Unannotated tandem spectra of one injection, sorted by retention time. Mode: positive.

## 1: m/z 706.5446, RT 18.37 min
masses = { 184.0439,185.0376,186.0549,187.0949,689.7057 };
heights = { 100,21,12,4,4 };

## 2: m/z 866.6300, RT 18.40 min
masses = { 725.6356,807.6655,808.7127,828.6705,829.7377,848.8791 };
heights = { 3,18,100,17,5,12 };

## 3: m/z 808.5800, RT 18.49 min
masses = { 184.0690,185.0574 };
heights = { 100,13 };

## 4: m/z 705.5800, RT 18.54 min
masses = { 124.9998,184.0736,185.0772,186.0780 };
heights = { 3,100,27,11 };

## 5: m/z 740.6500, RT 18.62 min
masses = { 184.0444,185.0638,186.1316,599.5665,710.9273,722.7554 };
heights = { 100,24,8,6,4,15 };

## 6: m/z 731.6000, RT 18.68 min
masses = { 124.9999,184.0735,185.0771,186.0778 };
heights = { 3,100,26,11 };

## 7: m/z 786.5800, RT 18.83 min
masses = { 184.0730,185.0674,186.0699,187.0912,645.5760,743.5725 };
heights = { 100,39,35,8,18,24 };

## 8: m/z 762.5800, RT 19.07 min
masses = { 125.0000,184.0736,185.0773,186.0779,187.0813 };
heights = { 4,100,43,42,11 };

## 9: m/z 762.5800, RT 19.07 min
masses = { 184.0470,185.0798,186.0470,187.0721 };
heights = { 100,52,51,13 };

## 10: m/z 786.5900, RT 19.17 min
masses = { 184.1002,185.0585,186.0669 };
heights = { 100,18,4 };

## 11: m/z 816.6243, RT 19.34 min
masses = { 184.0294,502.3862,504.3714,505.3650,550.2906,674.8441,675.5070,676.1268,757.5219,758.5535 };
heights = { 100,10,23,9,9,44,31,10,11,25 };

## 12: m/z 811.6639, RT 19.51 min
masses = { 184.0495,185.1051,186.0583 };
heights = { 100,16,5 };

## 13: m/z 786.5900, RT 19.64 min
masses = { 184.0843,185.0607,186.1164 };
heights = { 100,18,3 };

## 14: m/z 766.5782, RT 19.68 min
masses = { 184.0941,526.3805,625.5994 };
heights = { 100,12,54 };

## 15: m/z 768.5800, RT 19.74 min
masses = { 184.0580,185.0887,186.0795,526.4269,527.4286 };
heights = { 100,22,5,4,9 };

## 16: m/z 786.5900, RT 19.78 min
masses = { 184.1063,185.0666,186.1185 };
heights = { 100,18,4 };

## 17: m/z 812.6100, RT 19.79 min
masses = { 184.0352,185.0394 };
heights = { 100,16 };

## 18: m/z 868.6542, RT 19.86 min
masses = { 462.4167,463.4848,528.4320,685.6566,808.5244,809.6812,810.7133,832.9529,850.9739,851.8950 };
heights = { 8,6,9,4,90,36,100,6,11,6 };

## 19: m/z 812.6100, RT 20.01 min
masses = { 184.0740,185.0612,752.5928,753.5922 };
heights = { 100,17,7,4 };

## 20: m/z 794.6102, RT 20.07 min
masses = { 184.0529,611.5562,734.8499,735.5800 };
heights = { 88,14,10,100 };

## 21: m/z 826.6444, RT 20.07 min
masses = { 184.1294,462.4180,464.3564,641.9041,643.5720,767.6178,768.7186,790.6917,796.2089,797.4975 };
heights = { 15,7,10,8,11,100,53,8,12,22 };

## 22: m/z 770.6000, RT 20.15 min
masses = { 184.0724,185.0601,186.0776 };
heights = { 100,23,6 };

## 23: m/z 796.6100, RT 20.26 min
masses = { 184.0541,185.0468,186.0451,616.6646,753.6369 };
heights = { 100,19,3,3,4 };

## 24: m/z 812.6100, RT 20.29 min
masses = { 184.0344,185.0448 };
heights = { 100,16 };

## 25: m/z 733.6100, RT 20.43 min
masses = { 184.0736,185.0771,186.0779 };
heights = { 100,24,10 };

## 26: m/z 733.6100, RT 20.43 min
masses = { 184.0423,185.0928,186.0493,715.6567 };
heights = { 100,31,10,17 };

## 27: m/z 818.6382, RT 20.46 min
masses = { 184.0026,677.2784,690.3263,758.6725,759.6025,760.6719 };
heights = { 16,3,5,3,21,100 };

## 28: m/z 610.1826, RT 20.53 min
masses = { 149.0452,221.0848,239.0953,266.9996,281.0516,285.0100,299.0623,355.0707,400.9855,415.0375 };
heights = { 17,33,11,13,22,28,15,100,18,10 };

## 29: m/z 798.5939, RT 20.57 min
masses = { 184.0638,739.5203,798.5959 };
heights = { 47,100,14 };

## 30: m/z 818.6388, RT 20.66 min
masses = { 184.0213,504.3609,505.3762,506.4803,666.1377,675.8061,676.7963,677.5878,759.5800,760.6328 };
heights = { 62,23,12,14,9,37,51,27,39,100 };

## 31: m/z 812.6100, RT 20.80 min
masses = { 184.0634,185.0497 };
heights = { 100,19 };

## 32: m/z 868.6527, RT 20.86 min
masses = { 808.8456,809.6523,810.6938 };
heights = { 4,12,100 };

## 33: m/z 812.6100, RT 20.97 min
masses = { 184.0929,185.1784,751.6555,752.6006,753.5933 };
heights = { 100,7,7,33,5 };

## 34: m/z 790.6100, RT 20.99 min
masses = { 125.0000,184.0736,185.0772,186.0779,187.0813 };
heights = { 4,100,41,39,9 };

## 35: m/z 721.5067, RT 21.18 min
masses = { 184.0737,185.0772,186.0775,280.3000,281.3031 };
heights = { 100,14,4,13,6 };

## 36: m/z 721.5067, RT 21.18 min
masses = { 184.0671,185.0352,186.1064,378.9281,577.3139,580.5003,597.5719,661.4745,675.5474,703.6571 };
heights = { 100,14,10,5,6,11,21,12,7,18 };

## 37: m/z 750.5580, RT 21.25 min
masses = { 146.9820,184.0735,185.0772,186.0780,604.5383,626.5205 };
heights = { 12,100,21,6,3,7 };

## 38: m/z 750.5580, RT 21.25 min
masses = { 184.0250,184.9984,364.3383,390.2523,392.3263,625.5605,626.5604,707.6108,732.5641,750.5604 };
heights = { 100,21,20,30,13,85,90,17,11,26 };

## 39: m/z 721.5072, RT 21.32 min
masses = { 184.0736,185.0772,186.0779 };
heights = { 100,27,18 };

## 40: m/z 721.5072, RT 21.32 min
masses = { 184.0636,185.0432,186.1834,479.5139,480.4167,597.6082,703.7971 };
heights = { 100,23,17,3,3,4,3 };

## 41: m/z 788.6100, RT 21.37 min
masses = { 184.0903,185.0547,186.0569 };
heights = { 100,19,4 };

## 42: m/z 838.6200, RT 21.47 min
masses = { 184.0628,185.0550,186.1615,778.6617,779.6601 };
heights = { 100,17,5,14,14 };

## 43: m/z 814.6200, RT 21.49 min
masses = { 184.0493,185.0677,186.0524 };
heights = { 100,19,3 };

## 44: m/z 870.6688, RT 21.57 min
masses = { 104.1073,146.9810,184.0736,308.0042,378.6796,577.9698,671.8177,721.4872,813.7359,858.6605 };
heights = { 7,11,100,9,7,7,9,9,8,8 };

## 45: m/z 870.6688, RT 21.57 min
masses = { 490.4689,687.7915,810.6529,811.6464,812.6616,852.6367,870.6691 };
heights = { 9,3,6,40,100,5,67 };

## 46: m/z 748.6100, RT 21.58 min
masses = { 184.0759,185.0410,185.9948,748.6072 };
heights = { 100,22,5,5 };

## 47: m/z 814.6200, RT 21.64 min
masses = { 184.0096,185.0424,186.0680,771.4955 };
heights = { 100,17,4,11 };

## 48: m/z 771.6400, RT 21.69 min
masses = { 184.0542,629.6165,630.6042,711.5605,712.5282,753.6004 };
heights = { 100,7,67,10,4,12 };

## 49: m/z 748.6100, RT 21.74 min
masses = { 184.0374,185.0497,186.0133 };
heights = { 100,24,8 };

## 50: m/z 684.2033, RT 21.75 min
masses = { 149.0452,221.0849,225.0435,281.0517,285.0101,341.0185,355.0707,359.0291,400.9856,429.0892 };
heights = { 29,44,29,17,19,100,68,78,17,41 };

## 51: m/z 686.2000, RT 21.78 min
masses = { 149.0451,221.0847,341.0184,342.0190,343.0163,355.0707,357.0687,359.0291,360.0294,361.0267 };
heights = { 60,62,87,55,100,51,61,75,39,76 };

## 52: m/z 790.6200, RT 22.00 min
masses = { 184.0613,185.0472,747.4830 };
heights = { 100,16,10 };

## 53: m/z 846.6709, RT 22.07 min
masses = { 184.0991,786.7202,787.7299,788.7120,816.8239 };
heights = { 10,3,15,100,3 };

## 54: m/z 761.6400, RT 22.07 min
masses = { 184.0383,185.0377,186.0473,743.6631 };
heights = { 100,28,11,20 };

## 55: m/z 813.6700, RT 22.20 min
masses = { 184.0192,185.0224,753.5946,754.6422,794.6849,795.7070 };
heights = { 100,16,14,3,21,7 };

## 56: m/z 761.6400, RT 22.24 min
masses = { 124.9998,184.0736,185.0772,186.0779 };
heights = { 5,100,23,8 };

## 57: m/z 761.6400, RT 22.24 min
masses = { 184.0740,185.0643,186.0371,742.8492,743.8156,761.6385 };
heights = { 100,26,10,3,18,28 };

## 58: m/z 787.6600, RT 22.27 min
masses = { 184.0982,185.0812,186.0333,769.8251 };
heights = { 100,26,8,21 };

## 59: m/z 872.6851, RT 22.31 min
masses = { 184.0739,812.7519,813.6373,814.7084,833.7726,842.5059,843.2939,854.8608,855.6690,872.6863 };
heights = { 9,6,27,100,11,22,7,7,11,22 };

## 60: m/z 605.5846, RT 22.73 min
masses = { 299.2871,300.2482,346.3983,570.6476,588.5897 };
heights = { 51,4,42,55,100 };

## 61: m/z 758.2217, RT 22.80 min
masses = { 149.0452,184.0737,221.0848,225.0434,281.0515,299.0623,341.0186,355.0707,359.0291,415.0374 };
heights = { 63,50,54,30,100,77,71,49,56,59 };

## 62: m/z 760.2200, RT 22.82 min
masses = { 149.0450,184.0735,221.0845,281.0513,283.0488,299.0623,341.0182,343.0160,359.0289,417.0356 };
heights = { 31,100,19,36,14,27,19,18,15,18 };

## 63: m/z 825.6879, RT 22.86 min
masses = { 184.0778,765.7126,766.6969,796.4949,807.7917 };
heights = { 100,17,28,8,23 };

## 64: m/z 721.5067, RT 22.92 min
masses = { 283.2067,465.4044,533.4277,591.5320,597.5905,661.5518,663.3326,694.6606,703.4241,704.4084 };
heights = { 16,28,17,31,33,70,31,26,100,48 };

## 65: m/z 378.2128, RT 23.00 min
masses = { 95.0854,97.0647,99.0441,101.0599,115.0755,123.0802,141.0916,142.0985,360.2173,370.3217 };
heights = { 65,100,99,74,72,70,57,56,44,43 };

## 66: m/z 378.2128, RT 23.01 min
masses = { 97.0698,99.0705,111.0969,113.1048,115.1396,248.2190,318.1975,319.2919,360.2285,361.1689 };
heights = { 28,30,20,30,30,28,21,24,100,93 };

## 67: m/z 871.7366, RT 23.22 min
masses = { 687.8365,688.6727,689.6260,812.5037,813.6376,814.2567,835.9762,853.0405,853.7717,854.6496 };
heights = { 7,100,14,60,82,5,7,7,12,10 };

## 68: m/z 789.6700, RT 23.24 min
masses = { 184.0931,185.0527,770.7719,771.7793 };
heights = { 100,17,17,8 };

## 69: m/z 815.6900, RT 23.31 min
masses = { 184.0471,185.0684,186.0449,797.8036 };
heights = { 100,28,9,28 };

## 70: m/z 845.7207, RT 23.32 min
masses = { 104.1068,184.0737,185.0774,186.0776,264.2680,520.8257,521.8277,612.6118,763.9447,840.3694 };
heights = { 11,100,12,5,5,6,10,7,6,4 };

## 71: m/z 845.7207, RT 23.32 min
masses = { 184.0820,530.5508,607.4755,630.7341,662.6127,815.8740,816.7297,827.5963,836.4402,837.1733 };
heights = { 12,44,20,27,14,50,44,39,100,39 };

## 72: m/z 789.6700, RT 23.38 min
masses = { 184.0605,185.0192,186.0614,770.7001,771.7245 };
heights = { 100,21,7,7,16 };

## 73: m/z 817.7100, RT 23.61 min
masses = { 184.0594,185.0589,186.0617,788.7233,799.8172 };
heights = { 100,24,8,3,15 };

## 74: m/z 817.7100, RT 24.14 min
masses = { 183.9968,185.0271,186.0276,671.6091,693.6488,757.5749,799.7183,817.7017 };
heights = { 100,28,9,11,21,5,33,46 };

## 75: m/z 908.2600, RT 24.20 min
masses = { 149.0451,221.0847,281.0516,341.0181,355.0703,356.0713,357.0689,359.0291,429.0890,431.0875 };
heights = { 40,72,40,50,100,45,51,37,47,39 };

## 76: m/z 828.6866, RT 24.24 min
masses = { 184.0696,632.7615,633.8180,768.8040,798.4875,799.2545,799.8766,810.8466,811.6584 };
heights = { 100,4,4,3,47,18,9,4,6 };

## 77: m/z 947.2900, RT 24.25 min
masses = { 815.8139,817.0761,837.9114,928.8839,929.9246 };
heights = { 100,3,8,6,7 };

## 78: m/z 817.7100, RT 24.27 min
masses = { 184.0522,185.0442,186.0516,799.7299 };
heights = { 100,26,9,28 };

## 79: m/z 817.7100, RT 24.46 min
masses = { 184.0714,185.0658,186.1261,799.8383 };
heights = { 100,26,9,30 };

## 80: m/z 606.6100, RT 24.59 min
masses = { 236.2375,237.2410,253.2724,264.2688,265.2722,266.2855,282.2794,283.2829,340.3576,588.6071 };
heights = { 26,24,11,80,100,46,20,24,20,27 };

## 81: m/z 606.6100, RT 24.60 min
masses = { 236.2639,237.2650,265.3219,266.3042,282.3364,284.3347,575.6572,576.6870,587.7046,588.6779 };
heights = { 9,8,33,19,3,3,9,10,63,100 };

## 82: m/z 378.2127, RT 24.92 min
masses = { 97.0646,99.0438,115.0758,123.0809,131.0708,141.0910,142.0972,143.1250,171.0807,335.8338 };
heights = { 98,100,58,75,49,44,49,44,40,51 };

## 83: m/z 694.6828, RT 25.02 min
masses = { 309.2745,311.3092,634.4789,635.3962,636.6450,659.4870,676.6879,677.5908,685.6118,694.6803 };
heights = { 24,25,4,5,9,4,54,16,4,100 };

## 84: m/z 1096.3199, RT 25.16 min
masses = { 771.2972,975.6708,1011.6980,1035.9476,1036.9100,1051.9894,1060.9199,1078.2134,1079.1066,1079.7809 };
heights = { 19,19,21,49,56,17,22,100,63,25 };

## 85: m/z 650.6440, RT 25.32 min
masses = { 614.6031,632.6709,650.6462 };
heights = { 3,100,39 };

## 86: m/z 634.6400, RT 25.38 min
masses = { 264.3124,265.3007,266.2740,283.2894,369.4000,603.7651,604.6898,615.8292,616.6668,617.3045 };
heights = { 30,37,17,3,4,5,12,33,100,3 };

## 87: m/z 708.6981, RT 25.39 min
masses = { 411.2689,632.5945,648.3616,650.6389,651.5239,662.8914,663.5450,673.5911,690.6346,691.6276 };
heights = { 12,29,10,100,10,14,45,13,73,36 };

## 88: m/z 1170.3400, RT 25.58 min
masses = { 799.9289,835.7574,922.7396,1040.8265,1056.6566,1110.1156,1111.0858,1152.1141,1152.9843,1161.4066 };
heights = { 29,26,30,26,26,100,33,78,67,28 };

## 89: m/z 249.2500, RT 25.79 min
masses = { 118.1411,132.1386,189.1375,231.1634 };
heights = { 26,100,3,11 };

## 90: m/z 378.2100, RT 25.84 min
masses = { 91.0826,97.0641,99.0437,109.0643,113.0596,115.0758,123.0800,131.0701,335.8275,360.2785 };
heights = { 53,53,100,53,80,98,98,59,56,93 };

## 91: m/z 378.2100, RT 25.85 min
masses = { 99.0465,113.0649,115.1116,123.1504,141.0695,248.1269,318.1392,343.2654,360.2715,361.2212 };
heights = { 27,16,18,15,16,16,28,15,100,56 };

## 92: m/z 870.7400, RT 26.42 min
masses = { 571.5529,572.5318,573.5365,574.5540,575.5534,598.5558,599.5526,835.8176,853.0723,853.8369 };
heights = { 5,11,15,11,11,11,14,7,18,100 };

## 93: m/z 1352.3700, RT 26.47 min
masses = { 281.0458,341.0566,355.0510,356.0610,357.1454,429.0538,430.0922,431.1650,503.0871,504.1731 };
heights = { 24,32,76,29,21,100,45,29,52,24 };

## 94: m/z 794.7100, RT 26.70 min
masses = { 494.4802,495.4794,496.4633,497.4694,520.4949,521.4868,548.5143,549.5204,576.5737,577.5331 };
heights = { 44,74,100,73,62,65,60,55,54,62 };

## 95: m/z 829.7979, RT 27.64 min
masses = { 95.0856,188.8630,225.2206,250.9457,272.2958,358.7631,359.8580,523.4739,570.5475,739.9973 };
heights = { 5,4,9,4,7,4,4,42,100,4 };

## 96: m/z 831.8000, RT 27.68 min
masses = { 523.5450,524.5569,525.5383,549.5756,570.6979,571.6221,572.5975,575.5490,603.5591,814.8648 };
heights = { 11,35,31,11,29,81,100,21,7,14 };

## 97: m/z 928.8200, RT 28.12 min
masses = { 604.7192,605.7116,606.6779,607.6522,626.6407,627.6490,628.6654,629.6586,910.9780,911.9316 };
heights = { 9,44,100,61,22,23,20,19,43,85 };

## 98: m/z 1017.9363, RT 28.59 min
masses = { 369.3746,493.5316,565.5238,647.6683,649.6276,661.6553,729.6941,737.7814 };
heights = { 100,8,8,27,56,3,4,3 };

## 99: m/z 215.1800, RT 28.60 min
masses = { 107.0900,119.1107,121.1294,133.0682,135.1491,145.0809,147.1342,159.1131,173.2130,187.1637 };
heights = { 23,69,46,82,23,58,20,100,65,92 };

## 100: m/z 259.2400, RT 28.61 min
masses = { 133.0695,135.0617,147.0912,149.1624,161.1446,163.1412,175.1416,177.1732,189.2401,203.1873 };
heights = { 44,20,93,32,38,29,46,25,52,100 };

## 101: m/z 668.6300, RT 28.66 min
masses = { 283.3484,311.3368,312.2777,369.4181,370.4011,436.2030,650.7310,651.7918 };
heights = { 16,18,3,40,100,4,10,9 };

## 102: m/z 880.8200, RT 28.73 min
masses = { 577.7124,578.5927,579.5634,580.5582,581.5580,605.6056,606.6010,607.5750,863.0646,863.8608 };
heights = { 28,77,100,77,70,21,85,93,5,21 };

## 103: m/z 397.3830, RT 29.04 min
masses = { 135.1288,147.1408,161.1464,189.1604,203.1963,243.2059,257.2167,261.3020,287.2958,315.3079 };
heights = { 58,50,71,59,64,100,79,63,50,59 };

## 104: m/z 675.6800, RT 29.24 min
masses = { 305.2216,306.2393,307.2161,370.3954,657.5694 };
heights = { 75,100,39,5,5 };

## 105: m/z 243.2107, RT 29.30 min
masses = { 121.1434,133.0721,135.0899,147.1588,149.1736,161.1198,187.1596,201.1950,215.2573,243.2071 };
heights = { 15,18,43,50,14,55,35,17,13,100 };

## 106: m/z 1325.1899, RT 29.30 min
masses = { 475.0900,516.6940,673.6818,674.7560,679.8615,1068.3928,1265.3536,1266.8540,1295.2799,1307.1339 };
heights = { 34,43,95,100,33,55,97,32,31,100 };

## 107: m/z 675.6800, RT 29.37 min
masses = { 147.1168,161.1326,162.1355,305.2456,306.2490,307.2523,369.3531,370.3557,371.3590 };
heights = { 5,5,3,77,100,36,8,23,13 };

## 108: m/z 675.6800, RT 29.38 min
masses = { 305.2108,306.2285,307.2066,370.3205,371.3494 };
heights = { 92,100,35,4,3 };

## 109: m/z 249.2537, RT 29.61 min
masses = { 118.1351,132.0953,231.1942 };
heights = { 28,100,9 };

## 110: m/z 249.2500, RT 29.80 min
masses = { 118.1210,132.1432,231.1557 };
heights = { 30,100,10 };

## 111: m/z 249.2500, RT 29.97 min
masses = { 118.1400,132.1262,231.1710 };
heights = { 30,100,11 };

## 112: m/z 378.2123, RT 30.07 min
masses = { 97.0645,99.0439,101.0592,115.0743,123.0802,141.0926,335.8341,360.1882,360.2569,360.2817 };
heights = { 70,57,64,47,60,59,100,62,55,50 };

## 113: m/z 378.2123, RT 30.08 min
masses = { 97.1137,99.0807,115.0972,157.1397,318.1493,319.2379,320.2010,343.2326,360.1721,361.2890 };
heights = { 13,19,15,16,47,40,19,18,100,62 };

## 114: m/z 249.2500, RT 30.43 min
masses = { 118.1315,132.1458,231.1512 };
heights = { 28,100,10 };

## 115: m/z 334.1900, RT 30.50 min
masses = { 101.1262,115.1450,123.0572,157.1497,169.2107,171.1035,215.1383,298.1113,316.1573,317.1134 };
heights = { 13,13,13,18,13,14,59,13,100,53 };

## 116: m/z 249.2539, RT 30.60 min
masses = { 118.0914,132.1273,231.1842 };
heights = { 34,100,11 };

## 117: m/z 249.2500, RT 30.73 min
masses = { 118.1545,132.1688,231.1568 };
heights = { 31,100,10 };

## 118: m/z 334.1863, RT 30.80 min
masses = { 97.0812,99.1222,109.1353,113.1184,115.1415,215.1428,274.2054,299.2147,316.2216,317.1789 };
heights = { 20,22,21,19,19,58,21,30,99,100 };

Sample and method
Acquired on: LTQ Velos ETD
Preparation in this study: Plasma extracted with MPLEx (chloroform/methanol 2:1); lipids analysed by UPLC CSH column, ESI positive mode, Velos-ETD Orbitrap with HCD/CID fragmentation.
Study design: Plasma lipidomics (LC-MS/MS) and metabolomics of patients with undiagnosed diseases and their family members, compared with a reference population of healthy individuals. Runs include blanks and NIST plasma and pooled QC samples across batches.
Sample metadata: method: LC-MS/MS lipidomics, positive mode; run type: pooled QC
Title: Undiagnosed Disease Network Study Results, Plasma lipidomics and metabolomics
